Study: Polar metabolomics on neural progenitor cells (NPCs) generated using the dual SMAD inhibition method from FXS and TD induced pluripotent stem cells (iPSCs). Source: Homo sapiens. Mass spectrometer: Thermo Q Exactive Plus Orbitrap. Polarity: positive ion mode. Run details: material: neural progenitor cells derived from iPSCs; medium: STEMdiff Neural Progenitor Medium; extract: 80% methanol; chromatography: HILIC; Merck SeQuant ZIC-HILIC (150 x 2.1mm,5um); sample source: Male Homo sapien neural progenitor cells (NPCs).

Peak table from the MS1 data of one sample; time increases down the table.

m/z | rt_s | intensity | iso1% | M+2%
241.178 | 128 | 6.0e5 | - | -
720.589 | 128 | 5.8e5 | 58 | -
732.608 | 128 | 5.8e5 | - | -
77.157 | 128 | 5.2e5 | - | -
597.363 | 128 | 4.9e5 | - | -
74.711 | 128 | 4.9e5 | - | -
241.164 | 128 | 4.8e5 | - | -
133.086 | 128 | 4.7e5 | - | -
872.540 | 128 | 4.4e5 | - | -
729.561 | 128 | 4.2e5 | - | -
191.128 | 128 | 4.2e5 | - | -
77.213 | 128 | 3.7e5 | - | -
785.492 | 128 | 3.5e5 | - | -
464.313 | 128 | 3.5e5 | - | -
78.175 | 128 | 3.3e5 | - | -
916.567 | 128 | 3.1e5 | - | -
228.196 | 128 | 2.7e5 | - | -
87.623 | 128 | 2.1e5 | - | -
81.618 | 128 | 2.0e5 | - | -
511.328 | 129 | 6.2e5 | - | -
575.351 | 129 | 6.0e5 | - | -
74.767 | 129 | 5.4e5 | - | -
79.659 | 129 | 5.4e5 | - | -
480.309 | 129 | 5.1e5 | - | -
273.169 | 129 | 3.6e5 | - | -
524.372 | 129 | 3.4e5 | - | -
829.519 | 129 | 3.3e5 | - | -
272.131 | 129 | 3.2e5 | - | -
533.340 | 129 | 2.7e5 | - | -
123.081 | 129 | 1.9e5 | - | -
161.096 | 131 | 6.1e5 | - | -
573.024 | 131 | 5.6e5 | - | -
741.467 | 131 | 5.5e5 | - | -
434.759 | 131 | 5.3e5 | - | -
664.395 | 131 | 5.1e5 | - | -
196.154 | 131 | 4.4e5 | - | -
697.440 | 131 | 3.8e5 | - | -
806.493 | 131 | 3.8e5 | - | -
748.613 | 131 | 3.7e5 | - | -
251.185 | 131 | 3.3e5 | - | -
